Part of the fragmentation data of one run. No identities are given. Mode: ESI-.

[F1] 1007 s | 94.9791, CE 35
94.9791:42
76.9685:100

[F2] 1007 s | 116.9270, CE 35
116.9269:100
99.9242:21
90.0082:1
73.0278:4
60.9916:1

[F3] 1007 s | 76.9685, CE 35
76.9685:100
59.9658:1
58.9704:1

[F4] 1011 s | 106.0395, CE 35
106.0395:100
86.0155:1
65.0130:14
64.0178:8

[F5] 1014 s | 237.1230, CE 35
237.1234:100
218.9092:3
212.8207:2
202.7585:3
193.1333:15
72.9884:2

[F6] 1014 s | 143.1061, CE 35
143.1062:100
101.0703:4
99.0437:7

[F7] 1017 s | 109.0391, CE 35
86.0890:82
68.0128:100
61.0740:65
60.9202:59

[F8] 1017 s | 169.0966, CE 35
169.0966:100
144.1059:4
142.0378:4
125.0956:9
110.0403:4
81.9517:5
71.0121:5
68.0126:4
66.9167:3
50.9092:3

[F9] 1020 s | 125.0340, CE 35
125.0340:100
118.1596:18
115.0379:19
60.0821:15

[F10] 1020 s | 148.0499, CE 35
91.1834:100
86.3547:95
65.0131:85

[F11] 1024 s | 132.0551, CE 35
115.9190:100
115.0019:18
106.0398:25
91.0287:17
71.0125:14
65.0129:19

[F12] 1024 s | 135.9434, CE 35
135.9435:69
109.9404:100
106.0395:5
96.0315:4
95.0236:3
74.9141:3
65.0130:3
64.9688:3

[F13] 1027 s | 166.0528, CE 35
166.0527:100
80.9636:3
79.9557:36

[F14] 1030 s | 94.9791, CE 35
94.9791:43
76.9685:100

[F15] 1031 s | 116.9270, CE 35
116.9269:100
99.9242:20
90.0082:1
73.0279:3
60.9916:1

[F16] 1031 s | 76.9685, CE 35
76.9685:100
59.9658:1
58.9704:2

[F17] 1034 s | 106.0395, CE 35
106.0395:100
94.9879:1
93.0938:1
65.0129:13
64.0178:8
56.9047:1

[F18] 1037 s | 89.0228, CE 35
89.0228:100
77.8641:6
73.8337:6
63.5225:6

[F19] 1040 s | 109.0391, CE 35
98.4532:44
96.1725:45
68.0125:100
64.9796:55
62.5071:49

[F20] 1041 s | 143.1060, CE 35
143.1060:100
119.1148:3
99.0434:8
77.0344:3

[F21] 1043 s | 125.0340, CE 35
125.0340:100
97.0396:24
86.8750:24
82.9526:23
65.9969:20
50.9851:17

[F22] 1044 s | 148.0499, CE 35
146.0262:70
138.6648:73
106.0394:100
102.4488:63
91.1868:79
88.9855:68
57.2278:53
52.8586:53

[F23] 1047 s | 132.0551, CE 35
115.9191:100
115.0019:28
106.0392:32
91.0285:43
71.0123:15
65.0129:20

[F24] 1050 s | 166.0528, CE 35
166.0527:100
80.9636:2
79.9557:35

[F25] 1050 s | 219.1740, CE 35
219.1740:100
105.1836:1
102.4025:1
95.9973:1
84.2576:1
81.4766:1

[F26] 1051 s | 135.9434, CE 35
135.9433:70
109.9404:100
109.0387:6
106.0397:5
104.9412:3
96.0315:5
95.9489:3
66.0082:3

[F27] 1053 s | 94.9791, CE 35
94.9791:44
76.9685:100
58.9704:2

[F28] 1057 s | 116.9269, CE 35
116.9269:100
99.9242:20
90.0081:1
73.0280:3
60.9916:1

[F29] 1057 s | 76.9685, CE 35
76.9685:100
59.9658:1
58.9704:2

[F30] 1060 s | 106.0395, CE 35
106.0395:100
75.8861:1
74.9208:1
72.9565:1
65.0130:12
64.0205:1
64.0177:9

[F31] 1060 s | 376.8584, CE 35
376.8591:100
336.8647:26
207.2266:11
202.1618:11
166.0519:17
159.1027:11
139.0118:13
58.9545:9

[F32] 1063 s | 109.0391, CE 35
75.9943:42
68.0125:100
59.0066:44
55.9676:33

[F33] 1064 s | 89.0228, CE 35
89.0228:100
78.9533:5
73.0100:7
56.0726:5

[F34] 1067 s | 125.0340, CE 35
125.0340:100
121.8422:24
97.0385:19
94.9791:23
67.0286:30
65.9968:25

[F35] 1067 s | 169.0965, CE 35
169.0967:100
135.0305:4
125.0953:5
91.8955:4
67.9701:3
53.0843:3
50.9290:3

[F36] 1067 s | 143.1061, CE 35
143.1060:100
129.0465:4
99.0436:8
64.9868:4

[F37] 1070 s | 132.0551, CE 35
118.0097:17
115.9189:100
115.0023:31
106.0466:15
106.0393:52
91.0287:20
65.0130:27
60.9792:16

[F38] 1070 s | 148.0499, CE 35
129.7886:40
106.0394:100
104.6736:38
97.3119:38
91.1864:66
79.9560:37
76.7361:44
70.4915:43
56.7984:31
55.2040:34
54.1482:36
54.0859:33
53.4446:40
52.4292:38
51.7800:31

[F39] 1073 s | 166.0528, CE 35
166.0527:100
80.9636:4
79.9557:35

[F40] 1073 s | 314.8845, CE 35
314.8839:100
296.8738:85
274.8913:13
232.2405:2
203.1472:2
181.9044:2
170.9795:2
129.9766:2
107.0629:2
75.0982:2

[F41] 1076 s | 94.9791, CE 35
94.9791:41
76.9685:100
58.9704:2

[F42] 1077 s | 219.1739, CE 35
219.1741:100
196.9484:1
176.9600:1
69.9123:1

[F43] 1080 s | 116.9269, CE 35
116.9269:100
99.9242:20
99.0071:1
90.0079:1
73.0280:4
60.9916:1

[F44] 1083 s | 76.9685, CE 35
76.9685:100
59.9657:1
58.9704:2

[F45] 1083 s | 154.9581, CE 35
154.9580:100
136.9895:1
136.9475:2
136.9355:1
76.9684:1

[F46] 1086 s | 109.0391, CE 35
102.1220:29
92.0641:30
83.0484:30
69.9294:24
68.0126:100

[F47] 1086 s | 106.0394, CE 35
106.0395:100
87.0010:1
77.8871:1
70.1013:1
65.0130:12
64.0178:10

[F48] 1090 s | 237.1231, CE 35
237.1233:100
218.9866:2
193.1337:11
185.9585:2

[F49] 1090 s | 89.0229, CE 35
89.0228:100
73.0097:5
59.0125:4

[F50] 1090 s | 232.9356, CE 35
214.9250:100
214.9101:41

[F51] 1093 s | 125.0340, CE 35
125.0342:100
115.1367:16
104.0142:17
67.0287:27
65.9969:26

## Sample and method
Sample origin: Mus musculus
Acquired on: Thermo Q Exactive Orbitrap
Preparation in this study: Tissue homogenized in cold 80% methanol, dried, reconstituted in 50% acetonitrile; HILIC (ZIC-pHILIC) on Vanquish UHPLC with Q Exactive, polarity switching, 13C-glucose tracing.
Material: placenta
Genotype: Akita (diabetic dam)
Method: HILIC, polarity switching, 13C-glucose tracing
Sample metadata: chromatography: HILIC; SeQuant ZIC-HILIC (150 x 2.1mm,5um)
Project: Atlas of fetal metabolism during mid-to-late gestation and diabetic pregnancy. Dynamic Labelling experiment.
